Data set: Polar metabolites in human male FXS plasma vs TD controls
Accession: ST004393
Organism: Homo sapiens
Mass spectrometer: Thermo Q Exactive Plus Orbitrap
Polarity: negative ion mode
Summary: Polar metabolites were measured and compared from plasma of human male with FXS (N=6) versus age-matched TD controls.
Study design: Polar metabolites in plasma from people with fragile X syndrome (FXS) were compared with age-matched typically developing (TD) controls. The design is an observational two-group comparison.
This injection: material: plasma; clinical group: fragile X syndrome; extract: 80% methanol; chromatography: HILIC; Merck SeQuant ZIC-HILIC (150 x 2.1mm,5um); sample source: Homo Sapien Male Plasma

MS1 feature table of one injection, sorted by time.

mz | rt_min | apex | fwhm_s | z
194.905 | 8.32 | 2.7e5 | 11 | -
197.056 | 8.32 | 2.3e5 | 7 | -
212.056 | 8.32 | 2.2e5 | 16 | -
110.974 | 8.32 | 2.1e5 | 41 | -
173.008 | 8.32 | 1.7e5 | 36 | -
377.086 | 8.32 | 1.5e5 | 7 | 1
155.045 | 8.32 | 1.4e5 | 13 | -
74.992 | 8.32 | 1.4e5 | 30 | -
236.077 | 8.32 | 1.3e5 | 10 | -
377.002 | 8.32 | 1.2e5 | 6 | -
267.072 | 8.32 | 1.2e5 | 7 | -
319.103 | 8.32 | 1.2e5 | 6 | -
336.899 | 8.32 | 1.1e5 | 6 | -
152.034 | 8.32 | 1.1e5 | 9 | -
449.000 | 8.32 | 1.1e5 | 4 | -
395.131 | 8.32 | 9.7e4 | 6 | -
257.078 | 8.32 | 9.1e4 | 10 | -
169.061 | 8.32 | 8.9e4 | 6 | -
342.000 | 8.32 | 7.3e4 | 6 | -
342.998 | 8.33 | 1.8e5 | 5 | -
371.022 | 8.33 | 1.5e5 | 4 | -
293.045 | 8.33 | 1.3e5 | 5 | -
567.088 | 8.33 | 1.3e5 | 6 | -
497.083 | 8.33 | 8.0e4 | 7 | -
299.025 | 8.33 | 7.3e4 | 7 | -
466.869 | 8.33 | 7.0e4 | 6 | -
343.995 | 8.35 | 7.4e5 | 4 | 1
188.056 | 8.35 | 6.1e5 | 7 | -
122.975 | 8.35 | 5.1e5 | 13 | -
297.153 | 8.35 | 4.3e5 | 7 | -
135.944 | 8.35 | 3.4e5 | 10 | -
254.067 | 8.35 | 1.9e5 | 7 | -
272.078 | 8.35 | 1.8e5 | 13 | -
135.011 | 8.35 | 1.7e5 | 43 | -
231.062 | 8.35 | 1.2e5 | 5 | -
431.001 | 8.35 | 1.2e5 | 4 | -
187.006 | 8.35 | 8.5e4 | 7 | -
134.017 | 8.35 | 8.2e4 | 10 | -
250.039 | 8.35 | 7.7e4 | 9 | -
265.148 | 8.35 | 3.0e5 | 35 | 1
91.029 | 8.37 | 4.0e5 | 7 | -
447.038 | 8.37 | 2.2e5 | 10 | -
475.100 | 8.38 | 2.5e5 | 10 | 1
545.105 | 8.40 | 3.7e5 | 7 | -
185.111 | 8.40 | 1.0e5 | 30 | -
342.113 | 8.40 | 1.1e5 | 10 | -
509.094 | 8.40 | 1.1e5 | 4 | -
670.560 | 8.40 | 1.0e5 | 5 | -
429.028 | 8.40 | 6.8e4 | 4 | -
93.033 | 8.42 | 6.2e5 | 81 | -
80.964 | 8.42 | 5.1e5 | 123 | -
157.061 | 8.42 | 1.6e5 | 13 | -
78.973 | 8.42 | 1.3e5 | 4 | -
671.147 | 8.42 | 8.3e4 | 6 | -
617.275 | 8.42 | 7.0e4 | 6 | -
73.230 | 8.44 | 6.6e5 | 16 | -
345.009 | 8.44 | 1.4e5 | 4 | -
285.041 | 8.45 | 2.2e5 | 10 | -
352.015 | 8.45 | 2.0e5 | 5 | -
186.078 | 8.47 | 8.0e5 | 6 | -
159.067 | 8.47 | 7.9e5 | 6 | -
133.050 | 8.47 | 7.5e5 | 7 | -
157.097 | 8.47 | 5.2e5 | 14 | -
462.068 | 8.47 | 4.9e5 | 8 | -
674.043 | 8.47 | 2.6e5 | 7 | -
291.129 | 8.47 | 2.2e5 | 10 | -
168.006 | 8.49 | 3.6e5 | 10 | -
187.072 | 8.49 | 3.6e5 | 20 | -
290.921 | 8.49 | 2.9e5 | 10 | -
73.342 | 8.49 | 2.9e5 | 4 | -
233.077 | 8.49 | 1.6e5 | 7 | -
603.260 | 8.49 | 1.5e5 | 8 | -
123.044 | 8.49 | 1.4e5 | 11 | -
228.990 | 8.49 | 4.1e5 | 11 | -
228.042 | 8.49 | 2.5e5 | 14 | -
670.559 | 8.49 | 1.7e5 | 4 | -
291.105 | 8.51 | 7.1e5 | 19 | -
72.771 | 8.51 | 6.4e5 | 10 | -
203.103 | 8.51 | 5.3e5 | 17 | -
290.926 | 8.51 | 5.0e5 | 18 | -
505.039 | 8.51 | 4.4e5 | 10 | 2
283.025 | 8.51 | 4.1e5 | 13 | -
164.938 | 8.51 | 3.4e5 | 20 | -
291.239 | 8.51 | 2.9e5 | 8 | -
122.024 | 8.51 | 2.4e5 | 380 | -
725.062 | 8.51 | 2.2e5 | 8 | -
80.120 | 8.51 | 2.1e5 | 7 | -
123.008 | 8.51 | 1.9e5 | 6 | -
254.993 | 8.52 | 8.1e5 | 11 | -
661.567 | 8.52 | 6.2e5 | 10 | 2
244.001 | 8.52 | 6.2e5 | 10 | -
681.050 | 8.52 | 6.0e5 | 16 | -
348.004 | 8.52 | 5.2e5 | 10 | -
513.023 | 8.52 | 4.7e5 | 11 | -
659.127 | 8.52 | 4.5e5 | 6 | -
123.042 | 8.54 | 5.1e5 | 17 | -
163.943 | 8.54 | 3.5e5 | 7 | -
369.010 | 8.54 | 3.5e5 | 23 | -
164.033 | 8.54 | 2.3e5 | 7 | -
88.038 | 8.54 | 1.6e5 | 6 | -
622.124 | 8.54 | 1.4e5 | 6 | -
283.017 | 8.54 | 1.2e5 | 6 | -
256.014 | 8.54 | 4.5e5 | 13 | -
670.058 | 8.54 | 4.4e5 | 11 | -
328.998 | 8.54 | 4.0e5 | 18 | -
667.058 | 8.54 | 3.4e5 | 11 | -
329.069 | 8.54 | 3.1e5 | 18 | -
257.022 | 8.54 | 2.4e5 | 13 | -
240.042 | 8.54 | 2.2e5 | 10 | -
678.041 | 8.54 | 1.8e5 | 7 | -
316.022 | 8.54 | 1.0e5 | 6 | -
256.001 | 8.56 | 6.3e5 | 10 | -
157.021 | 8.56 | 6.1e5 | 14 | -
660.571 | 8.56 | 5.5e5 | 8 | -
332.028 | 8.56 | 5.3e5 | 16 | -
269.009 | 8.56 | 5.0e5 | 10 | -
973.129 | 8.56 | 4.9e5 | 10 | -
826.086 | 8.56 | 3.1e5 | 6 | -
165.514 | 8.56 | 2.8e5 | 16 | -
97.180 | 8.56 | 2.4e5 | 20 | -
77.296 | 8.56 | 2.2e5 | 20 | -
95.024 | 8.56 | 1.9e5 | 6 | -
77.447 | 8.56 | 1.2e5 | 6 | -
329.091 | 8.56 | 4.4e5 | 6 | -
328.975 | 8.56 | 3.7e5 | 7 | -
316.053 | 8.56 | 2.5e5 | 17 | -
239.035 | 8.56 | 2.1e5 | 13 | -
348.506 | 8.56 | 1.9e5 | 8 | -
82.258 | 8.58 | 6.2e5 | 18 | -
159.113 | 8.58 | 4.7e5 | 23 | -
201.088 | 8.58 | 4.5e5 | 11 | -
329.223 | 8.58 | 4.4e5 | 13 | -
164.078 | 8.58 | 3.8e5 | 7 | -
272.033 | 8.58 | 3.4e5 | 11 | -
301.035 | 8.58 | 3.1e5 | 14 | -
212.959 | 8.58 | 3.0e5 | 13 | -
86.023 | 8.58 | 2.2e5 | 6 | -
268.055 | 8.58 | 2.0e5 | 7 | -
243.029 | 8.58 | 1.0e5 | 6 | -
329.004 | 8.59 | 7.3e5 | 16 | -
337.020 | 8.59 | 6.8e5 | 17 | -
334.027 | 8.59 | 6.4e5 | 14 | -
328.969 | 8.59 | 2.8e5 | 15 | -
647.084 | 8.59 | 1.7e5 | 12 | -
124.039 | 8.61 | 3.8e5 | 414 | -
291.047 | 8.61 | 3.1e5 | 11 | -
103.039 | 8.61 | 1.9e5 | 7 | -
279.233 | 8.61 | 1.3e5 | 77 | -
621.121 | 8.61 | 5.1e5 | 16 | -
328.992 | 8.61 | 3.8e5 | 14 | -
285.041 | 8.61 | 2.0e5 | 10 | -
248.097 | 8.61 | 1.9e5 | 14 | -
267.030 | 8.61 | 1.8e5 | 7 | -
351.050 | 8.63 | 7.0e5 | 27 | -
369.061 | 8.63 | 6.3e5 | 25 | -
291.052 | 8.63 | 4.1e5 | 8 | -
291.138 | 8.63 | 2.2e5 | 14 | -
129.037 | 8.63 | 1.5e5 | 6 | -
290.922 | 8.65 | 3.9e5 | 11 | -
163.943 | 8.65 | 1.9e5 | 7 | -
146.045 | 8.68 | 8.0e5 | 13 | -
199.170 | 8.68 | 2.5e5 | 7 | -
476.084 | 8.68 | 2.9e5 | 10 | -
159.067 | 8.70 | 4.9e5 | 4 | -
115.039 | 8.70 | 2.7e5 | 16 | -
151.062 | 8.70 | 1.9e5 | 6 | -
352.052 | 8.70 | 8.7e4 | 4 | -
291.125 | 8.71 | 1.5e5 | 6 | -
91.029 | 8.72 | 6.2e5 | 6 | -
135.030 | 8.72 | 1.7e5 | 6 | -
674.036 | 8.73 | 1.0e5 | 21 | -
675.040 | 8.73 | 9.5e4 | 7 | -
345.002 | 8.75 | 2.4e5 | 5 | -
316.116 | 8.75 | 1.5e5 | 9 | -
164.078 | 8.75 | 9.8e4 | 7 | -
109.028 | 8.75 | 7.6e4 | 56 | -
683.034 | 8.75 | 1.8e5 | 13 | -
504.126 | 8.77 | 3.4e5 | 8 | -
94.976 | 8.77 | 1.7e5 | 6 | -
176.992 | 8.77 | 1.5e5 | 13 | -
74.992 | 8.80 | 1.7e5 | 10 | -
123.044 | 8.80 | 1.6e5 | 37 | -
291.120 | 8.80 | 1.1e5 | 7 | -
82.945 | 8.80 | 9.0e4 | 7 | -
314.863 | 8.80 | 8.2e4 | 11 | -
243.062 | 8.80 | 6.5e4 | 7 | -
291.131 | 8.80 | 2.4e5 | 7 | -
354.994 | 8.82 | 8.1e5 | 12 | 1
136.051 | 8.82 | 4.4e5 | 6 | -
175.994 | 8.82 | 2.4e5 | 14 | -
136.042 | 8.82 | 1.5e5 | 7 | -
177.992 | 8.82 | 1.2e5 | 13 | -
120.995 | 8.82 | 9.0e4 | 10 | -
291.140 | 8.82 | 7.5e4 | 4 | -
685.031 | 8.82 | 1.1e5 | 11 | -
687.029 | 8.82 | 7.7e4 | 6 | -
667.058 | 8.82 | 6.7e4 | 7 | -
607.133 | 8.84 | 1.9e5 | 16 | -
354.001 | 8.84 | 1.6e5 | 13 | -
351.997 | 8.84 | 9.5e4 | 10 | -
